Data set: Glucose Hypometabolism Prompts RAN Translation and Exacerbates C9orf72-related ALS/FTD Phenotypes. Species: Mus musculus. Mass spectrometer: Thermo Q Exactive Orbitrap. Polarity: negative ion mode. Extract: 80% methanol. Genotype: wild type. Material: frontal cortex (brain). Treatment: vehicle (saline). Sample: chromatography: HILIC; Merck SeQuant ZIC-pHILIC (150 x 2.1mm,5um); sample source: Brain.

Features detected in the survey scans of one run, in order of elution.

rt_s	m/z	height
643	293.997	7.1e4
643	108.902	5.4e4
643	405.017	5.3e4
643	216.993	5.0e4
643	229.083	4.8e4
643	174.829	4.6e4
643	665.139	3.9e4
644	206.030	2.9e5
644	132.954	2.5e5
644	71.014	2.5e5
644	163.025	2.1e5
644	753.085	1.7e5
644	245.006	1.6e5
644	83.014	1.4e5
644	406.010	1.2e5
644	214.996	8.6e4
644	360.087	7.9e4
644	136.891	7.3e4
644	208.002	7.0e4
644	139.007	5.9e4
644	247.004	5.0e4
644	546.067	4.9e4
644	688.171	4.8e4
644	158.046	4.6e4
644	655.161	4.3e4
644	123.045	4.0e4
644	451.098	3.7e4
644	590.090	3.3e4
645	178.043	1.2e5
645	406.022	1.0e5
645	244.023	8.3e4
645	125.001	7.8e4
645	103.003	7.4e4
645	127.003	6.6e4
645	246.020	5.8e4
645	414.080	5.7e4
645	228.901	4.7e4
645	377.096	4.7e4
645	256.009	4.5e4
645	183.006	4.3e4
645	191.028	4.2e4
645	329.015	4.0e4
645	136.033	3.6e4
646	94.990	3.6e5
646	378.104	1.8e5
646	565.098	1.5e5
646	116.972	1.5e5
646	207.014	1.2e5
646	122.985	7.5e4
646	228.983	6.4e4
646	123.009	5.7e4
646	132.946	3.5e4
646	77.127	3.2e4
646	145.059	2.2e4
647	556.092	3.0e5
647	876.184	2.6e5
647	86.516	1.7e5
647	715.100	1.6e5
647	136.863	1.5e5
647	77.016	1.5e5
647	78.959	1.1e5
647	520.071	1.1e5
647	444.032	1.0e5
647	227.085	1.0e5
647	78.958	9.6e4
647	229.012	9.3e4
647	77.015	7.5e4
647	401.101	7.1e4
647	78.957	7.1e4
647	567.095	7.0e4
647	172.025	5.6e4
647	587.080	5.1e4
647	372.051	4.3e4
647	149.024	4.1e4
648	542.113	1.2e5
648	286.060	1.2e5
648	97.973	1.0e5
648	118.023	8.4e4
648	537.098	5.0e4
648	419.988	4.4e4
648	596.117	4.4e4
648	712.187	4.1e4
648	191.010	3.7e4
650	305.045	3.4e5
650	134.865	2.7e5
650	169.834	1.1e5
650	167.836	1.1e5
650	152.996	9.7e4
650	450.029	5.9e4
650	384.050	5.0e4
650	399.041	4.5e4
650	748.164	4.3e4
650	550.099	3.8e4
650	189.040	3.1e4
651	401.057	2.3e5
651	249.055	1.6e5
651	299.024	9.0e4
651	345.891	8.4e4
651	171.831	6.2e4
651	228.064	5.6e4
651	226.908	5.4e4
651	197.808	4.8e4
651	321.046	4.1e4
651	192.958	3.3e4
651	96.945	3.1e4
651	281.015	3.0e4
651	164.012	3.0e4
651	204.999	2.9e4
652	379.015	1.0e5
652	89.027	6.2e4
652	169.087	4.9e4
652	165.067	4.6e4
652	153.019	3.9e4
652	387.077	3.8e4
652	158.910	3.1e4
652	217.083	3.1e4
653	230.066	2.4e5
653	154.027	1.1e5
653	428.058	6.7e4
653	151.026	3.4e4
653	264.054	3.3e4
653	199.805	2.6e4
653	330.918	2.5e4
654	431.090	2.2e5
654	496.087	1.8e5
654	334.125	1.4e5
654	230.114	1.3e5
654	294.028	9.0e4
654	836.204	8.8e4
654	245.077	7.9e4
654	156.912	6.7e4
654	72.574	6.6e4
654	118.969	6.4e4
654	139.015	6.3e4
654	268.930	5.2e4
654	378.097	4.0e4
654	525.118	3.3e4
654	377.001	3.1e4
654	72.573	2.9e4
654	391.020	2.4e4
656	168.836	1.8e5
656	172.830	1.2e5
656	78.919	1.0e5
656	675.121	9.0e4
656	89.028	5.7e4
656	154.087	5.5e4
656	94.030	5.5e4
656	174.828	5.5e4
656	89.046	5.0e4
656	155.071	3.4e4
656	248.054	3.3e4
656	133.052	3.0e4
656	134.024	2.3e4
657	498.103	2.9e5
657	112.999	2.7e5
657	489.142	2.7e5
657	170.833	2.6e5
657	306.105	9.5e4
657	151.040	6.9e4
657	329.061	6.8e4
657	364.035	6.2e4
657	960.223	6.1e4
657	306.042	5.4e4
657	310.076	5.1e4
657	342.052	4.9e4
657	256.991	3.4e4
657	288.908	3.0e4
658	76.521	2.0e5
658	796.226	1.0e5
658	516.113	7.5e4
658	159.066	6.3e4
658	108.045	3.8e4
658	179.045	3.4e4
658	155.035	3.1e4
658	250.145	3.1e4
658	982.204	3.0e4
658	354.052	3.0e4
658	371.984	2.8e4
659	272.089	3.3e5
659	254.882	6.9e4
659	125.899	6.1e4
659	254.078	5.6e4
659	187.097	4.4e4
659	99.020	3.9e4
659	174.992	3.7e4
659	160.007	3.1e4
659	305.345	2.9e4
659	126.056	2.9e4
659	177.034	2.7e4
660	288.066	1.4e5
660	271.959	1.2e5
660	252.884	9.1e4
660	344.032	6.6e4
660	920.243	6.2e4
660	143.046	4.5e4
660	178.815	4.3e4
660	330.054	3.9e4
660	89.003	3.9e4
660	139.051	3.8e4
660	205.071	3.5e4
